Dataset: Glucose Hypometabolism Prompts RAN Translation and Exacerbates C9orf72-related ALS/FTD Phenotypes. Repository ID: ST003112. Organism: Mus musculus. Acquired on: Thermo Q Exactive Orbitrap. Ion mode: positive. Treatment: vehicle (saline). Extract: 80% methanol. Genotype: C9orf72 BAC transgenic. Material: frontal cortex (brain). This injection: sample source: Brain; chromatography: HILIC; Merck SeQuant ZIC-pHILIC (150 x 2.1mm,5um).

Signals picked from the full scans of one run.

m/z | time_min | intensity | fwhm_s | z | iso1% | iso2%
120.101 | 11.42 | 4.8e4 | 14 | - | - | -
97.039 | 11.42 | 4.1e4 | 13 | - | - | -
133.076 | 11.42 | 2.3e4 | 10 | - | - | -
157.073 | 11.44 | 7.9e4 | 6 | - | - | -
133.073 | 11.44 | 7.3e4 | 12 | - | - | -
194.048 | 11.44 | 6.7e4 | 14 | - | - | -
204.134 | 11.44 | 5.7e4 | 10 | - | - | -
167.048 | 11.44 | 5.5e4 | 17 | - | - | -
465.163 | 11.44 | 4.9e4 | 11 | - | - | -
135.055 | 11.44 | 4.9e4 | 373 | - | - | -
459.184 | 11.44 | 4.7e4 | 10 | - | - | -
97.076 | 11.44 | 4.7e4 | 7 | - | - | -
536.163 | 11.44 | 4.7e4 | 11 | - | - | -
342.069 | 11.44 | 4.6e4 | 11 | - | - | -
74.023 | 11.45 | 3.7e5 | 5 | - | - | -
768.119 | 11.45 | 2.5e5 | 15 | 1 | 28 | -
178.008 | 11.45 | 2.0e5 | 13 | - | - | -
460.192 | 11.45 | 1.1e5 | 10 | - | - | -
345.139 | 11.45 | 9.7e4 | 15 | - | - | -
387.069 | 11.45 | 6.3e4 | 10 | - | - | -
201.086 | 11.45 | 5.9e4 | 12 | - | - | -
176.102 | 11.45 | 5.4e4 | 15 | - | - | -
790.102 | 11.45 | 2.6e4 | 12 | - | - | -
123.091 | 11.45 | 2.1e4 | 7 | - | - | -
194.084 | 11.47 | 2.8e5 | 53 | - | - | -
134.038 | 11.47 | 2.3e5 | 6 | - | - | -
281.097 | 11.47 | 1.4e5 | 8 | - | - | -
372.318 | 11.47 | 1.4e5 | 383 | - | - | -
213.093 | 11.47 | 6.8e4 | 43 | - | - | -
232.139 | 11.47 | 6.4e4 | 15 | - | - | -
431.071 | 11.47 | 6.2e4 | 8 | - | - | -
426.046 | 11.47 | 5.6e4 | 13 | - | - | -
259.113 | 11.47 | 4.9e4 | 11 | - | - | -
163.053 | 11.49 | 1.3e5 | 80 | - | - | -
172.152 | 11.49 | 8.4e4 | 379 | - | - | -
186.033 | 11.49 | 5.0e4 | 10 | - | - | -
292.113 | 11.49 | 4.9e4 | 7 | - | - | -
112.039 | 11.49 | 4.7e4 | 13 | - | - | -
247.047 | 11.49 | 4.5e4 | 15 | - | - | -
291.129 | 11.49 | 4.0e4 | 6 | - | - | -
291.039 | 11.49 | 3.8e4 | 7 | - | - | -
172.119 | 11.49 | 2.5e4 | 18 | - | - | -
111.091 | 11.49 | 2.2e4 | 7 | - | - | -
96.063 | 11.49 | 1.9e4 | 11 | - | - | -
306.074 | 11.51 | 2.3e5 | 30 | - | - | -
195.122 | 11.51 | 2.0e5 | 86 | - | - | -
219.097 | 11.51 | 1.8e5 | 25 | - | - | -
115.050 | 11.51 | 1.2e5 | 11 | - | - | -
273.118 | 11.51 | 1.2e5 | 15 | - | - | -
440.131 | 11.51 | 6.9e4 | 13 | - | - | -
464.046 | 11.51 | 1.9e4 | 5 | - | - | -
234.146 | 11.53 | 3.7e5 | 13 | - | - | -
111.055 | 11.53 | 2.1e5 | 404 | - | - | -
314.074 | 11.53 | 1.6e5 | 11 | - | - | -
308.108 | 11.53 | 1.3e5 | 17 | - | - | -
288.118 | 11.53 | 1.3e5 | 12 | - | - | -
263.049 | 11.53 | 6.3e4 | 8 | - | - | -
235.092 | 11.53 | 6.2e4 | 7 | - | - | -
77.021 | 11.53 | 5.1e4 | 19 | - | - | -
124.112 | 11.53 | 5.1e4 | 40 | - | - | -
323.001 | 11.53 | 4.2e4 | 8 | - | - | -
254.044 | 11.53 | 2.9e4 | 10 | - | - | -
242.132 | 11.53 | 2.8e4 | 11 | - | - | -
516.171 | 11.53 | 2.4e4 | 7 | - | - | -
424.101 | 11.53 | 1.8e4 | 10 | - | - | -
277.115 | 11.55 | 1.7e5 | 11 | - | - | -
259.091 | 11.55 | 1.2e5 | 11 | - | - | -
275.134 | 11.55 | 1.1e5 | 13 | - | - | -
267.081 | 11.55 | 1.1e5 | 11 | - | - | -
323.030 | 11.55 | 8.7e4 | 7 | - | - | -
84.080 | 11.55 | 7.5e4 | 11 | - | - | -
162.021 | 11.55 | 5.5e4 | 18 | - | - | -
112.075 | 11.55 | 5.0e4 | 366 | - | - | -
122.060 | 11.55 | 5.0e4 | 8 | - | - | -
401.007 | 11.55 | 4.8e4 | 8 | - | - | -
153.065 | 11.55 | 4.6e4 | 296 | - | - | -
264.046 | 11.55 | 4.4e4 | 8 | - | - | -
263.012 | 11.55 | 2.6e4 | 7 | - | - | -
356.031 | 11.55 | 2.4e4 | 8 | - | - | -
308.071 | 11.57 | 1.4e5 | 11 | - | - | -
133.060 | 11.57 | 8.7e4 | 20 | - | - | -
502.155 | 11.57 | 6.4e4 | 7 | - | - | -
186.185 | 11.57 | 6.0e4 | 372 | - | - | -
212.021 | 11.57 | 5.2e4 | 10 | - | - | -
190.976 | 11.57 | 5.1e4 | 7 | - | - | -
164.143 | 11.57 | 5.1e4 | 366 | - | - | -
390.104 | 11.57 | 4.0e4 | 6 | - | - | -
255.131 | 11.57 | 3.8e4 | 12 | - | - | -
285.118 | 11.59 | 3.4e5 | 14 | 1 | 16 | -
233.161 | 11.59 | 3.2e5 | 12 | - | - | -
297.033 | 11.59 | 1.5e5 | 7 | - | - | -
391.100 | 11.59 | 1.3e5 | 10 | - | - | -
233.164 | 11.59 | 1.1e5 | 13 | - | - | -
156.026 | 11.59 | 1.1e5 | 12 | - | - | -
198.096 | 11.59 | 9.7e4 | 16 | - | - | -
108.080 | 11.59 | 8.6e4 | 392 | - | - | -
168.065 | 11.59 | 8.1e4 | 22 | - | - | -
127.086 | 11.59 | 6.8e4 | 364 | - | - | -
322.106 | 11.59 | 5.9e4 | 14 | - | - | -
173.128 | 11.59 | 5.7e4 | 20 | - | - | -
